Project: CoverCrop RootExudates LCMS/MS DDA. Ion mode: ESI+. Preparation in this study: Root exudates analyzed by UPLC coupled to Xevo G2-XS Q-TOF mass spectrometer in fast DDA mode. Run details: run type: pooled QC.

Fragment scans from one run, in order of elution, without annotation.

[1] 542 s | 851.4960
strong (>30%): 59.0457 473.2555 525.4719 526.2587 591.3031 631.3918 711.5344 727.2013 728.4245 765.0761 771.1721 814.1696 823.4698 833.4551

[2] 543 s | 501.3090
strong (>30%): 206.0466 296.2939
medium (5-30%): 195.1123 226.9999 297.3002 345.2254 363.3321 363.3450 376.1292 379.1036 379.1202 419.0957 441.3431
weak (<5%): 139.0751

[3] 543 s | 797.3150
strong (>30%): 797.3179
medium (5-30%): 367.1422 537.2460
weak (<5%): 249.0979 278.1198 367.1716 450.2910 453.1732 539.2026 556.2747 740.3762 757.2766 771.4622 789.4107

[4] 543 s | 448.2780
strong (>30%): 367.1539
medium (5-30%): 112.1158 129.1089 183.0743 201.1615 208.0393 235.1264 303.2335 361.1357 372.2507 375.2275 407.1877 420.2189 430.3038

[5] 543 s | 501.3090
strong (>30%): 206.0474 296.2976 379.1107
medium (5-30%): 160.9919 207.0507 210.9184 297.3016 313.1567 341.3484 363.3324 363.3465 379.1233 380.1291 419.0879

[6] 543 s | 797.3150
strong (>30%): 797.3240
medium (5-30%): 210.0945 367.1313 442.3813 606.2055 616.9398 650.8374 701.3997 757.9101 788.9352
weak (<5%): 281.0717 387.1295 751.3194 777.7279

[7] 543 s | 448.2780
strong (>30%): 367.1505
medium (5-30%): 133.1034 156.0635 198.9682 223.1209 227.1698 262.1501 308.2707 368.1538 372.9482 407.2604 407.2778 430.3740 431.4008

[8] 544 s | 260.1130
strong (>30%): 151.0344 245.1197
medium (5-30%): 69.0710 93.0775 109.1068 118.9195 118.9250 128.0588 136.9392 151.0224 161.0204 177.0275 244.1134 246.1291

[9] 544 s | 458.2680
strong (>30%): 278.1712 322.2075 331.2035 359.1927
medium (5-30%): 185.9736 208.9219 278.1893 295.1498 306.1423 335.1582 343.2023 350.2478 360.2011 376.1776

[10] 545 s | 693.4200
strong (>30%): 97.0622 284.0282 373.1593 373.2378 401.1916 411.1761 440.2008 480.2210 494.0424 528.3079 568.3244 577.4445 631.3804 657.3654

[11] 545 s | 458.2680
strong (>30%): 103.0425 207.9286 278.1731 373.6577
medium (5-30%): 161.1324 208.9252 249.9192 249.9532 279.1565 359.1971 359.2090 376.1039 376.1802 418.1602

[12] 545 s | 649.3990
strong (>30%): 99.0826 187.0296 212.9282 223.2279 239.0004 347.2719 352.8959 447.1749 480.6877 493.0298 496.3360 601.8098 613.3282 628.3620

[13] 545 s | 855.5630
strong (>30%): 855.5577
medium (5-30%): 299.0984 675.7763
weak (<5%): 306.1298 424.1371 443.1444 649.1860 677.5549 705.3936 712.1101 726.7173 745.4088 774.9955 830.3939

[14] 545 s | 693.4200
strong (>30%): 521.2609 673.3252 676.2319
medium (5-30%): 361.1227 361.2415 391.2005 416.6962 422.1290 434.2304 444.3073 473.3797 548.7919 600.8854 667.3841

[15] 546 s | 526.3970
strong (>30%): 175.1535 183.0329 249.0663 257.1334 257.2340 285.2510 317.3034 331.2183 346.1207 350.2925 357.1382 363.1297 379.0282 509.2430

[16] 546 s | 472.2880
strong (>30%): 71.0922 219.0411 219.1505 225.1726 229.0517 245.1562 250.1924 309.2003 314.2216 345.2163 369.0040 389.2376 390.1943 455.3549

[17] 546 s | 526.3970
strong (>30%): 193.0476 206.1514 211.0986 229.0746 276.9093 340.3724 363.1396 371.2025 383.2052 392.1924 399.1127 413.1446 480.1962 482.2376

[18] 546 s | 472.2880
strong (>30%): 149.1329 162.1379 259.1905 331.1542 351.1348 373.2076 392.1721 395.1605 399.2161 411.2720 419.2602 431.2325 454.2806 455.2426

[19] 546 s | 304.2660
strong (>30%): 80.0448 80.0586 119.0521 141.0727 157.1068 169.0607 186.1066 205.1458 219.2121 232.1325 261.0984 263.2300 271.1387 271.1715

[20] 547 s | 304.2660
strong (>30%): 80.0504 80.0549 246.2285
medium (5-30%): 121.1048 123.0245 134.1004 157.1094 177.1701 188.1542 190.1600 191.1607 219.0653 286.2343 287.2529

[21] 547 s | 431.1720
strong (>30%): 319.0844 353.0002 371.1904
medium (5-30%): 135.0595 171.0591 189.0179 257.0836 274.1567 320.0771 320.0874 343.2651 369.1954 371.1773 396.2652

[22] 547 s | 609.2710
strong (>30%): 101.0591 135.0816 266.1877 295.1673 324.1810 332.1711 367.0887 388.2928 413.1104 511.1909 511.2760 552.3756 558.5052 574.3614

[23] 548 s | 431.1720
strong (>30%): 319.0764
medium (5-30%): 171.0633 204.1416 227.1504 257.0735 259.0704 301.1481 311.1058 320.0779 320.0914 369.1967 369.2133 371.1780 385.1244

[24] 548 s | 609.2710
strong (>30%): 210.0864 229.7400 269.2341 285.1139 312.0594 316.0428 392.1962 398.1727 436.0462 450.3120 505.3376 524.0526 525.2838 527.0754

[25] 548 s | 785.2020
strong (>30%): 207.0661 413.1259 619.1803
medium (5-30%): 149.0247 149.0390 208.0726 265.1129 355.0678 355.0915 356.0791 414.1413 561.1401 620.1993 767.1954

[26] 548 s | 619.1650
strong (>30%): 149.0272 207.0647
medium (5-30%): 149.0173 165.0945 189.0586 207.0773 247.0963 248.1049 339.0920 355.0682 395.1797 561.1239 561.1644 578.3536

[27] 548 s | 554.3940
strong (>30%): 171.0477 235.1560 236.1591 236.1717 236.1826 465.2412
medium (5-30%): 223.1374 235.1694 262.0319 301.0385 307.0740 362.1742 379.3636 438.2995

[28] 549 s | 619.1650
strong (>30%): 149.0258 207.0629 247.0969
medium (5-30%): 171.0434 189.0573 201.0965 207.0736 208.0704 297.0435 310.1887 355.0809 395.1266 413.1361 561.1394

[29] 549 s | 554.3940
strong (>30%): 99.0820 194.0812 222.1232 227.1217 235.1641 236.1597 242.1890 261.1233 332.1118 395.2259 415.2279 419.1611 438.3126 455.2184

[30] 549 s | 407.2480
strong (>30%): 367.1465 389.2667
medium (5-30%): 189.0509 213.1914 261.0698 293.1963 319.2525 349.1597 349.1900 362.2714 366.2050 367.2137 389.2500 389.2912

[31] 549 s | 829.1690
strong (>30%): 829.1711
medium (5-30%): 207.0650 387.3832 415.4939 491.2461 631.2491 793.2214
weak (<5%): 349.2942 437.3101 620.7050 659.3547 676.2976 749.3412 811.2408

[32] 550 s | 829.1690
strong (>30%): 829.1725
medium (5-30%): 556.0208 593.6870 673.0919 800.7438 808.3502
weak (<5%): 215.0951 375.6614 419.0557 448.2809 484.1393 525.2578 747.9730 801.3094

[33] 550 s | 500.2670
strong (>30%): 95.0929 138.9434 211.0900 226.2546 236.1602 283.0369 288.0881 315.1594 326.8408 327.3055 396.3393 415.2123 416.4951 418.9778

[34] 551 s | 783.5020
strong (>30%): 783.5107
medium (5-30%): 701.9952 724.3369
weak (<5%): 252.1039 268.1388 334.3992 523.3137 570.3996 619.1935 639.3189 678.2853 739.1791 743.4333 767.1940

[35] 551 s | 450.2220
strong (>30%): 165.0415 247.1736 261.1921 299.2576 368.2254 368.2844 369.1510 437.2342
medium (5-30%): 108.0901 127.0787 151.1181 227.1826 265.1622 345.2894

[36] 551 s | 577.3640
strong (>30%): 97.0670 178.0497 194.0892 207.0725 238.8498 239.0908 247.0518 295.1180 300.0638 314.0045 475.2698 479.1008 496.8860 544.3078

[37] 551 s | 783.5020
strong (>30%): 783.4939
medium (5-30%): 161.1110 246.1185 265.0689 355.0906 439.2463 596.1298 640.4211 655.7675 661.0206 671.8401 723.1619 746.3876 757.8456

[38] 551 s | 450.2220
strong (>30%): 105.0760 110.0966 123.1182 124.9966 137.1322 252.1602 279.1971 282.1972 333.1747 369.1450 370.2282 381.8056 389.3226 432.2896

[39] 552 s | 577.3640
strong (>30%): 144.0872 151.1416 332.2356 351.2156 375.2180 480.1216 523.0078
medium (5-30%): 161.1201 168.0439 317.0847 495.1222 513.5938 538.1910 541.2759

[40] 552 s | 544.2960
strong (>30%): 143.1009 163.1457 267.1369 309.1465 335.2416 358.1666 363.3067 445.2434 446.3023
medium (5-30%): 135.0791 184.0813 303.1586 334.1874 363.1734

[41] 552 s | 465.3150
strong (>30%): 418.3426
medium (5-30%): 189.1375 263.1720 281.1840 405.3037 405.3196 409.1516 419.3429 425.2330
weak (<5%): 136.1002 314.0226 411.1639 425.0341 425.2794

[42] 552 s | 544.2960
strong (>30%): 193.0484 257.1288 279.0857 281.1723 337.1635 339.0956 439.2585 453.5056 473.7516 527.3565 535.5784
medium (5-30%): 386.2576 416.1720 527.4110

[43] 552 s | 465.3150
strong (>30%): 418.3385
medium (5-30%): 137.1074 281.1805 303.0611 383.1673 405.2347 405.3013 418.3666 419.3368 419.3527 425.1736 431.0768
weak (<5%): 303.1969 425.1100

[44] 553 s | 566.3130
strong (>30%): 93.0751 122.0670 133.0586 155.1012 209.1997 245.1349 283.2064 284.7885 289.1583 311.1232 337.1356 351.1441 548.3822 550.3530

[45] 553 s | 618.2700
strong (>30%): 166.1308 189.0591 207.0668 297.0799 314.2038 384.2551 435.3297 456.7632 558.2086 573.3143 578.3712 578.4371 582.3884 598.6894

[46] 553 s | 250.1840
strong (>30%): 107.0929 165.0744 208.1149 221.1143 221.1246 221.1332 222.1362 235.1311 236.1517
medium (5-30%): 81.0737 113.0598 114.0911 150.0943 167.9211

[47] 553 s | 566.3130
strong (>30%): 111.0460 195.1027 195.1126 271.1729 297.1653 301.0948 339.1461 367.1460 372.0990 401.2616 415.1292 453.1940 467.4843 518.2309

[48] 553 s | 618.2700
strong (>30%): 95.0805 165.0937 207.0647 220.0189 231.0977 267.1681 401.2378 412.2680 422.2765 461.2716 499.2325 520.3593 576.9543 597.0186

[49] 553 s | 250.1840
strong (>30%): 221.1220
medium (5-30%): 107.0940 121.0992 123.0895 165.0695 167.0547 193.1006 207.1182 208.1148 209.1337 220.1125 222.1275 235.1095 235.1436

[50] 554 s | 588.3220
strong (>30%): 126.9995 310.0148 389.1711 443.1848
medium (5-30%): 103.0464 240.1477 305.9078 319.0703 358.1625 419.3329 467.2325 527.2979 543.9556 570.2756

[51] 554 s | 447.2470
strong (>30%): 69.0364 87.0509 105.0034 107.0605 186.0167 195.1177 226.1648 238.0863 333.2397 345.1750 366.1030 388.2722 409.2709 430.1635

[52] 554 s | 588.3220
strong (>30%): 100.1202 149.0313 328.6555 358.2238 377.1488 389.1636 389.1868 417.3849 451.3325 488.3678 529.3401 545.2410 547.2717 570.2751

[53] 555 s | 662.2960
strong (>30%): 64.9768 174.1228 177.1124 216.1326 219.2151 278.1318 278.1729 309.1729 330.1450 357.1427 377.2206 467.2509 612.8053 621.3608

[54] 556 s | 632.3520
strong (>30%): 167.0386 175.1459 230.9600 332.1821 341.1436 346.2926 381.2823 406.2567 477.0824 478.2092 554.2903 575.3466 592.4126 630.5356

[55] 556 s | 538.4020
strong (>30%): 179.1418 185.1229 195.1639 215.0576 283.1686 310.1674 351.2638 422.2472 432.3618 456.3616 479.3347 497.2387 523.9196
medium (5-30%): 423.2069

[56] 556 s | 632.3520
strong (>30%): 130.0467 241.1382 245.1996 249.1595 253.1420 256.1334 319.1873 494.1858 500.2879 530.2957 535.0259 546.2177 579.8636 614.3796

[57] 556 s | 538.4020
strong (>30%): 212.1367 262.1793 272.2056 284.1466 296.1471 357.1393 371.2770 380.1825 410.1395 420.2614 425.1265 448.1282 481.2229 498.0946

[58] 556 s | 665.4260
strong (>30%): 268.1833 274.2823 333.1944 358.1487 365.2737 463.2716 483.1935 495.8008 548.1074 580.2775 580.7843 613.2263 636.5452 647.3661

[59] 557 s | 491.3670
strong (>30%): 292.1995 410.1273
medium (5-30%): 249.1990 351.1332 369.0982 409.1314 411.1313 431.3595
weak (<5%): 247.1023 293.1928 330.1832 392.3984 428.1345 432.3637

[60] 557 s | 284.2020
strong (>30%): 240.1896 284.2020
medium (5-30%): 112.0361 116.0663 185.1209 211.0738 212.1485 225.0648 226.0833 228.1339 236.1387 239.0885 241.1909 267.1975

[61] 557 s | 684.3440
strong (>30%): 230.0544 235.1326 313.2402 350.2169 357.1425 369.1628 394.2283 402.2269 439.1583 539.2497 584.3710 592.3549 644.8634 662.3590

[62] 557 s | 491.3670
strong (>30%): 292.1986 410.1312
medium (5-30%): 246.0973 249.1949 292.2168 411.1334
weak (<5%): 273.0798 293.2027 330.1798 367.0861 409.1284 409.1453 411.1475 431.3738

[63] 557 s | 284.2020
strong (>30%): 94.0298 108.0952 112.0474 123.1220 168.1067 185.1170 199.1374 201.0441 211.1523 212.0673 241.1754 241.1851 268.1295 284.2058

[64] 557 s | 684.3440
strong (>30%): 251.1311 256.1275 308.2526 349.2117 351.2149 357.1486 404.0967 542.4097 601.3702 602.1863 607.7822 643.3340 662.3604 671.4479

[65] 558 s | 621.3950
strong (>30%): 133.0904 161.1256 165.1267 343.2205 373.1426 405.2888 427.2501 451.2184 465.1661 467.9962 483.2645 485.2572 523.0439 601.2891

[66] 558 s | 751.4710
strong (>30%): 296.2166 621.3377 670.3126 670.4441
medium (5-30%): 147.1219 415.2085 490.7893 518.6033 555.7285 596.8367 653.2671 669.3240 693.3129 733.7012

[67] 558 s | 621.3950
strong (>30%): 136.8807 157.1053 282.1428 310.2101 318.9070 319.1950 366.3510 403.7683 412.1384 478.9273 495.1206 498.0698 507.0721 523.0610

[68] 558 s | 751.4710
strong (>30%): 669.3208 670.3313 751.4647
medium (5-30%): 312.0806 342.2664 355.1301 418.1893 423.2494 487.0929 519.2778 580.3155 629.3187 670.3090 735.3967

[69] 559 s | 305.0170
strong (>30%): 107.0846 119.0781 121.1068 128.0622 205.1459 205.9123 222.1157 229.1095 232.2206 262.1569 264.1436 264.1590 265.1595 270.1920

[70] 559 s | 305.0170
strong (>30%): 75.0335 105.0696 119.0930 134.9855 149.1136 194.1268 214.0623 220.2105 222.9789 247.1312 263.1585 264.1425 264.2307 265.2191

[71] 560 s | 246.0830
strong (>30%): 124.0858 124.0935 145.0672 147.1264 186.0908 186.1003 187.0949 187.1030 187.1089
medium (5-30%): 83.0653 143.0885 188.1099 232.1066 232.1256

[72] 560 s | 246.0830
strong (>30%): 124.0846 124.0947 186.0939 187.0973 187.1037 188.1044 231.1010
medium (5-30%): 129.0193 145.0702 165.0141 205.1409 217.0971 218.0994 218.1928

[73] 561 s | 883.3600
strong (>30%): 883.3586
medium (5-30%): 768.0944 781.9022 856.1307
weak (<5%): 91.0568 400.1977 501.1547 531.1802 539.2205 621.3296 697.2403 700.3823 818.7874 871.1766

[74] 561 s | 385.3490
strong (>30%): 324.3277
medium (5-30%): 136.0574 295.3591 304.2116 325.3366 367.3269
weak (<5%): 67.0537 111.1187 197.1399 240.1461 304.2221 339.2397 357.1610 368.2404

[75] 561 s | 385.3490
strong (>30%): 324.3268
medium (5-30%): 137.1393 141.0047 196.0170 325.3182 325.3278 340.1530 345.2491 353.0079
weak (<5%): 135.1179 173.0671 237.1467 337.2053 344.2212

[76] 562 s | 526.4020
strong (>30%): 177.1666 239.0176 241.1933 248.0742 271.1053 302.1602 303.1602 310.0941 330.1485 345.0004 403.7368 416.2977 485.2792 511.2691

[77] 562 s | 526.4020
strong (>30%): 217.1568 224.1080 238.1180 273.0734 337.2275 357.2795 408.3393 465.2699 485.1938
medium (5-30%): 163.1114 204.0918 319.2104 369.6679 485.2472

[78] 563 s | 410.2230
strong (>30%): 251.1523 279.1363
medium (5-30%): 99.0535 109.1031 120.0926 151.0452 237.1278 251.1363 252.1500 269.1512 279.1457 280.1459 328.1632 371.1711

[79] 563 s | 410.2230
strong (>30%): 251.1470 279.1374
medium (5-30%): 91.0550 105.0341 153.0561 193.1051 223.1183 235.0968 252.1542 284.1990 328.1607 328.1807 375.2629 410.2202

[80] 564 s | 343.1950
strong (>30%): 70.0665 95.0822 105.0241 137.1297 201.0540 206.1711 277.0833 277.1869 283.2346 296.1306 300.1290 302.0769 308.2476 325.1703

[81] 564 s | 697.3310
strong (>30%): 210.0856 409.1862
medium (5-30%): 110.0389 209.9774 309.1336 462.1534 535.9780 581.3189 595.7413 640.8444 662.8085 663.0599 675.3777 689.8721

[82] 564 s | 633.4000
strong (>30%): 633.4046
medium (5-30%): 208.1410 219.2119 317.8609 485.0637 524.3542 535.1364
weak (<5%): 129.0524 219.1749 236.2084 335.2677 453.1298 546.2376 569.2611

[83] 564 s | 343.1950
strong (>30%): 100.1161 105.0262 149.0343 174.0876 199.0751 203.1354 221.1314 239.0885 251.1521 251.2393 268.3080 280.2019 302.2143 302.2429

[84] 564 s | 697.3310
strong (>30%): 210.0888 697.3393
medium (5-30%): 309.1340 322.1207 647.3795 685.6760
weak (<5%): 123.0410 211.0923 357.1592 369.1519 459.4735 519.2745 525.8255 653.2991

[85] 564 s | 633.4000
strong (>30%): 96.0761 109.0665 208.1610 313.1976 319.1831 333.0493 373.1216 390.3005 405.2288 427.2041 479.2875 529.2652 579.0215 616.3138

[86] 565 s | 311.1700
strong (>30%): 97.1013 143.0448 175.1509 181.1065 182.0778 195.1109 199.1501 209.1304 215.1628 239.1576 242.2032 250.1634 251.1379 251.1512

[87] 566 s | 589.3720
strong (>30%): 145.0679 157.0618 244.0575 255.1086 401.7568 412.3062 420.9630 466.8036 481.3447 486.9484 504.7673 526.1952 548.2451 556.2230

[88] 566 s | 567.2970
strong (>30%): 87.0436 151.0360 207.0624 323.1078 334.6629 409.3750 413.1832 440.2417 443.0208 457.0573 481.9556 508.2305 523.1773 526.3286

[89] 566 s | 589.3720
strong (>30%): 133.0914 162.1270 227.2053 237.1572 331.1883 359.1575 461.4351 491.2993 546.1733 548.4108 549.2463 551.4061 557.0253 573.2916

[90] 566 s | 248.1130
strong (>30%): 124.9941 132.0827 135.0830 139.0079 143.0388 148.9596 167.0455 167.0792 191.9945 207.0275 207.0984 231.2028 232.1130 246.1301

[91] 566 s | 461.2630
strong (>30%): 99.0793 147.0815 169.0011 238.1534 261.1168 293.1312 307.2156 333.1750 336.1606 380.1544 403.2967 420.2014 427.2550 445.2730
